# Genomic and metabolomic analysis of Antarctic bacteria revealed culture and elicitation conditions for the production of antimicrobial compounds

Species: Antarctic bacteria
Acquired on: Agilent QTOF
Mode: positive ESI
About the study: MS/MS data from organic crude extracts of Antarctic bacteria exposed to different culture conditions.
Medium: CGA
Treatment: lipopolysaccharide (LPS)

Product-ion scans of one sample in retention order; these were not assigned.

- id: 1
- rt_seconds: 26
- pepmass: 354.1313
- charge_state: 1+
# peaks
273.7547;0.12
163.0143;0.18
155.9008;0.34
147.0428;0.23
144.9396;0.12
132.9134;0.19
119.0416;0.15
114.9673;0.17
104.9608;0.23
99.1201;0.10
97.0807;0.22
96.0777;1.00
81.9497;0.13
81.0533;0.31
77.0380;0.24
74.0985;0.33
72.9394;0.32
72.0031;0.17
62.9803;0.13
56.9606;0.11
52.9990;0.28
50.0561;0.36

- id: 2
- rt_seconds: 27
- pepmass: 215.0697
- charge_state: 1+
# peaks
155.8991;0.21
116.9420;0.05
74.9344;0.30
72.9392;0.15
70.9390;0.16
58.0665;0.29
56.9652;0.48
55.9342;1.00

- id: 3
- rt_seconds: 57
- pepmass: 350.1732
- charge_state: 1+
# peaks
190.9036;0.08
148.0076;0.05
137.9989;0.05
136.9957;0.54
136.0091;0.11
114.0677;0.16
111.0753;0.06
109.0074;0.18
106.9966;0.05
98.0782;0.23
95.0301;0.06
81.0168;0.82
72.0672;1.00
66.0221;0.06
60.0318;0.13
58.0528;0.34
56.9540;0.08
56.0382;0.26
56.0002;0.09
55.0435;0.54
55.0068;0.74
53.0286;0.31

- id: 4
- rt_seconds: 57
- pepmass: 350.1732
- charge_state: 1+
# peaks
157.9409;0.09
146.0290;0.06
136.9975;0.49
109.0053;0.20
107.9971;0.06
106.9917;0.30
98.0765;0.12
98.0402;0.07
93.0526;0.06
84.0284;0.11
82.0182;0.17
81.0177;1.00
73.0691;0.13
72.0678;0.67
70.0506;0.10
58.0549;0.26
57.0483;0.05
57.0209;0.24
56.0388;0.32
55.0438;0.42
55.0070;0.29
53.0296;0.35

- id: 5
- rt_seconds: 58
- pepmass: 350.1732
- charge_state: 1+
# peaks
185.0402;0.08
138.0039;0.10
136.9970;0.31
124.0239;0.09
109.0052;0.38
106.9931;0.10
98.0387;0.10
84.0627;0.09
84.0283;0.16
82.0211;0.10
81.0180;0.87
72.9214;0.07
72.0664;0.35
70.0516;0.11
60.0317;0.19
58.0547;0.16
57.0212;0.16
56.0390;0.60
56.0021;0.22
55.0436;0.61
55.0070;0.42
53.0280;1.00

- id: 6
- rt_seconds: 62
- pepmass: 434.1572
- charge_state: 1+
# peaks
194.0569;0.02
150.0344;0.07
145.0819;0.03
138.0094;0.04
137.0065;1.00
123.0300;0.12
109.0148;0.11
108.0013;0.03
106.9986;0.03
87.0525;0.02
86.0506;0.06
85.0638;0.03
81.0239;0.37
71.0536;0.03
70.0557;0.05
70.0221;0.02
60.0365;0.21
59.0429;0.02
58.0586;0.09
56.0410;0.02
55.0112;0.09
53.0330;0.09

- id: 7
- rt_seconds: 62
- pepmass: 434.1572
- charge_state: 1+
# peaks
233.0638;0.03
197.0690;0.03
162.0373;0.03
150.0369;0.12
138.0119;0.09
137.0072;1.00
127.0668;0.03
123.0293;0.24
110.0168;0.04
109.0155;0.22
107.0014;0.12
104.0351;0.03
86.0494;0.17
85.0664;0.03
82.0239;0.03
81.0241;0.40
74.0502;0.04
60.0372;0.34
58.0595;0.08
55.0116;0.07
54.0358;0.03
53.0329;0.11

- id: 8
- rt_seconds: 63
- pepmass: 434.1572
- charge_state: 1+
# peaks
233.0622;0.04
150.0369;0.07
139.0076;0.05
138.0095;0.12
137.0067;1.00
136.0213;0.03
123.0296;0.12
109.0148;0.11
107.0010;0.13
87.0554;0.03
86.0492;0.11
85.0664;0.04
82.0256;0.03
81.0243;0.21
75.0837;0.05
61.0421;0.03
60.0371;0.19
58.0591;0.12
58.0211;0.04
55.0107;0.12
53.0335;0.08
53.0079;0.03

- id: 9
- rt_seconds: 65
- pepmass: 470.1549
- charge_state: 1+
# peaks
254.0409;0.26
241.0092;0.56
203.0344;0.53
198.1219;0.65
187.0904;0.08
137.0219;1.00
84.0783;0.04
83.0510;0.44
58.0639;0.28

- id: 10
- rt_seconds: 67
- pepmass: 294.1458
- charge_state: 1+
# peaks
137.0067;0.20
136.0230;0.05
120.0298;0.08
109.0165;0.08
107.0006;0.32
98.0752;0.05
90.0238;0.06
84.0359;0.11
83.0479;0.05
81.0238;1.00
79.0236;0.04
77.0291;0.05
75.0840;0.05
67.0092;0.09
58.0586;0.58
57.0273;0.07
56.0433;0.57
56.0073;0.09
55.0227;0.19
55.0121;0.58
54.0364;0.14
53.0322;0.61

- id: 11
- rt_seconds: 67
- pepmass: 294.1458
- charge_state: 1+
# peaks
268.7261;0.09
137.0066;0.21
135.0097;0.05
118.0093;0.08
110.0174;0.06
109.0137;0.12
106.9997;0.27
98.0723;0.03
91.0428;0.08
84.9492;0.04
82.0282;0.04
81.0237;0.83
77.0301;0.04
71.0531;0.05
65.0283;0.03
64.0091;0.05
58.0589;0.18
57.0268;0.26
56.0440;0.55
56.0054;0.08
55.0114;0.59
53.0331;1.00

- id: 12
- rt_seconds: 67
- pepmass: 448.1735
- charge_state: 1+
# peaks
138.0098;0.09
137.0076;1.00
109.0152;0.11
107.0004;0.06
86.0498;0.07
84.0340;0.03
82.0270;0.02
81.0239;0.26
79.0070;0.02
75.0811;0.03
74.0515;0.06
59.0425;0.02
58.0585;0.17
58.0215;0.02
57.0264;0.03
56.0430;0.16
55.0109;0.10
53.0311;0.05

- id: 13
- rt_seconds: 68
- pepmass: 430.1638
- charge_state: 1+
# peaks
138.0113;0.09
137.0087;1.00
109.0167;0.17
107.0008;0.07
101.0603;0.03
84.0345;0.04
81.0252;0.40
58.0588;0.28
57.0279;0.04
56.0439;0.09
55.0117;0.08
53.0335;0.09

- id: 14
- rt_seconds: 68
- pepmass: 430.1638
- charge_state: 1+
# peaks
138.0111;0.08
137.0087;1.00
136.0245;0.02
109.0170;0.16
108.0043;0.02
107.0019;0.07
101.0594;0.05
86.0503;0.03
85.0660;0.02
84.0721;0.03
84.0352;0.08
82.0274;0.04
81.0244;0.34
58.0590;0.31
58.0231;0.02
57.0270;0.06
56.0428;0.17
55.0121;0.09
53.0320;0.12

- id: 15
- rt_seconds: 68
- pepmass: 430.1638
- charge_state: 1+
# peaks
148.0222;0.03
139.0098;0.03
138.0129;0.10
137.0096;1.00
136.0257;0.03
110.0189;0.03
109.0172;0.26
107.0021;0.12
101.0593;0.03
86.0515;0.02
84.0354;0.05
82.0280;0.03
81.0252;0.40
75.0824;0.02
70.0568;0.02
59.0426;0.08
58.0594;0.30
58.0236;0.02
57.0278;0.14
56.0436;0.12
55.0124;0.09
53.0325;0.14

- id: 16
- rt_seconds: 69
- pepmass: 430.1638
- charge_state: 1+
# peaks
193.0511;0.02
138.0100;0.13
137.0079;1.00
136.0225;0.03
110.0176;0.04
109.0152;0.25
106.9990;0.07
101.0568;0.02
84.0347;0.06
82.0267;0.03
81.0247;0.31
75.0816;0.04
59.0420;0.02
58.0579;0.21
57.0273;0.07
56.0427;0.11
56.0060;0.03
55.0117;0.05
54.0356;0.03
53.0329;0.06

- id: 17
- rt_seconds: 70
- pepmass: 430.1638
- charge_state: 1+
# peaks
148.0191;0.02
147.0270;0.03
138.0097;0.08
137.0078;1.00
109.0162;0.12
106.9994;0.04
101.0576;0.03
86.0487;0.05
85.0646;0.03
84.0341;0.04
81.0236;0.33
75.0847;0.03
72.0709;0.02
59.0604;0.03
58.0588;0.22
57.0268;0.12
56.0428;0.14
55.0110;0.07
53.0325;0.10

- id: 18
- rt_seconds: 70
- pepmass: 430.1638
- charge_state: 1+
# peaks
147.0283;0.04
138.0123;0.04
137.0101;1.00
136.0219;0.04
109.0170;0.22
107.0007;0.08
101.0607;0.03
86.0525;0.03
84.0364;0.09
82.0282;0.03
81.0251;0.40
68.0413;0.03
58.0595;0.28
57.0271;0.03
56.0437;0.10
55.0121;0.10
53.0325;0.10

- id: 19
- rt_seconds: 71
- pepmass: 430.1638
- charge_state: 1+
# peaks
141.0845;0.02
138.0108;0.06
137.0068;1.00
109.0159;0.12
106.9994;0.05
101.0555;0.02
86.0491;0.03
84.0717;0.03
84.0336;0.07
82.0266;0.03
81.0238;0.32
58.0582;0.25
57.0266;0.06
56.0420;0.09
55.0108;0.10
53.0320;0.07

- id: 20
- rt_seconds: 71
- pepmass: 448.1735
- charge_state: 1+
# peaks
194.0556;0.03
141.0839;0.02
138.0084;0.07
137.0074;1.00
115.0732;0.04
109.0143;0.11
106.9992;0.03
101.0590;0.03
84.0704;0.04
84.0346;0.04
81.0239;0.16
75.0543;0.02
74.0504;0.16
68.0404;0.02
58.0579;0.12
57.0264;0.06
56.0423;0.07
55.0112;0.03
53.0325;0.04

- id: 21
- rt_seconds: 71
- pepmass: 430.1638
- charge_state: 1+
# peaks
137.9884;0.07
136.9866;1.00
136.0031;0.03
113.0435;0.02
108.9991;0.18
106.9848;0.11
86.0366;0.03
85.0528;0.03
84.0591;0.02
82.0152;0.03
81.0464;0.03
81.0116;0.33
58.0492;0.26
57.0183;0.12
56.0350;0.17
56.0078;0.03
55.0036;0.08
53.0239;0.08

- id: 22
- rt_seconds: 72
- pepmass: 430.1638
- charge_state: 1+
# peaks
192.0122;0.05
164.0246;0.03
137.9879;0.10
136.9859;1.00
113.0398;0.03
110.0001;0.03
108.9985;0.26
106.9836;0.10
96.0176;0.04
85.0532;0.03
84.0581;0.04
84.0218;0.10
83.0133;0.03
82.0145;0.05
81.0113;0.43
59.0470;0.05
58.0488;0.24
57.0177;0.09
56.0346;0.17
55.0024;0.22
54.0190;0.03
53.0243;0.21

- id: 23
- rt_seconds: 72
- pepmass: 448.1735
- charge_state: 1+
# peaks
147.0024;0.02
137.9882;0.06
136.9855;1.00
115.0549;0.03
108.9989;0.12
106.9809;0.04
98.0552;0.02
84.0552;0.02
84.0215;0.05
81.0117;0.28
74.0393;0.13
58.0491;0.21
57.0187;0.04
56.0346;0.14
55.0018;0.02
53.0237;0.06

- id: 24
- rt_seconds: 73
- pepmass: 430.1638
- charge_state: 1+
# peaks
141.0660;0.02
137.9904;0.05
136.9878;1.00
136.0009;0.04
108.9999;0.28
106.9853;0.10
101.0428;0.04
86.0377;0.09
85.0549;0.02
84.0226;0.06
81.0129;0.33
75.0727;0.04
74.0406;0.06
60.0281;0.03
59.0515;0.03
58.0497;0.43
57.0180;0.08
56.0348;0.12
55.0039;0.08
53.0261;0.06

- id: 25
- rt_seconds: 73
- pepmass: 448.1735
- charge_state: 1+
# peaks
194.0322;0.04
141.0680;0.03
137.9884;0.06
136.9880;1.00
110.9979;0.03
108.9999;0.08
106.9833;0.08
86.0370;0.03
84.0218;0.02
82.0132;0.03
81.0121;0.16
75.0706;0.02
74.0415;0.16
58.0497;0.09
57.0187;0.03
56.0343;0.15
53.0258;0.04

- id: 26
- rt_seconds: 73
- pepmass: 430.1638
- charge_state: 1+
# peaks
192.0445;0.05
164.0484;0.03
139.0146;0.03
138.0104;0.11
137.0078;1.00
115.0714;0.03
109.0159;0.25
108.0063;0.03
106.9996;0.10
101.0589;0.05
86.0499;0.03
85.0338;0.05
84.0693;0.05
84.0348;0.03
82.0276;0.05
81.0245;0.36
58.0590;0.20
57.0272;0.04
56.0430;0.17
55.0114;0.20
54.0343;0.04
53.0338;0.12

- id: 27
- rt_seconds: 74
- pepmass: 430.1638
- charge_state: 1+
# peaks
338.9672;0.03
148.0821;0.07
147.0517;0.07
138.0334;0.07
137.0329;1.00
109.0363;0.24
108.0208;0.03
107.0195;0.08
101.0776;0.03
91.0204;0.04
86.0645;0.03
85.0854;0.04
84.0488;0.08
81.0386;0.50
74.0628;0.03
59.0528;0.04
58.0685;0.33
58.0413;0.03
57.0374;0.05
56.0527;0.12
55.0214;0.25
53.0423;0.14

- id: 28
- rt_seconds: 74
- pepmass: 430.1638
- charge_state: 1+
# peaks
193.0756;0.02
164.0781;0.03
150.0650;0.02
138.0357;0.10
137.0321;1.00
136.0521;0.03
119.0550;0.02
109.0345;0.21
107.0198;0.18
85.0798;0.03
84.0504;0.12
81.0386;0.40
75.0931;0.02
68.0536;0.02
60.0464;0.05
59.0527;0.04
58.0693;0.20
58.0328;0.04
57.0376;0.05
56.0530;0.26
55.0212;0.11
53.0424;0.14

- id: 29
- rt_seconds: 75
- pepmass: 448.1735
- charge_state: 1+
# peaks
138.0359;0.10
137.0339;1.00
109.0356;0.09
107.0198;0.04
81.0394;0.17
74.0655;0.20
58.0695;0.09
57.0367;0.06
56.0530;0.10
55.0227;0.03
53.0429;0.03

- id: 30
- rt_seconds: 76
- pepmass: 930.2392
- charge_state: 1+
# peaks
483.1020;0.22
465.0908;0.09
439.0742;0.07
426.0373;0.12
384.0351;0.10
383.0330;0.42
366.0243;0.05
349.0862;0.06
348.0858;0.23
347.0793;0.75
346.0689;0.05
332.0558;0.30
331.0587;0.29
329.0630;0.07
326.9769;0.15
325.9720;1.00
304.0578;0.13
292.0688;0.05
292.0233;0.07
291.0245;0.24
290.0170;0.07
247.0094;0.10
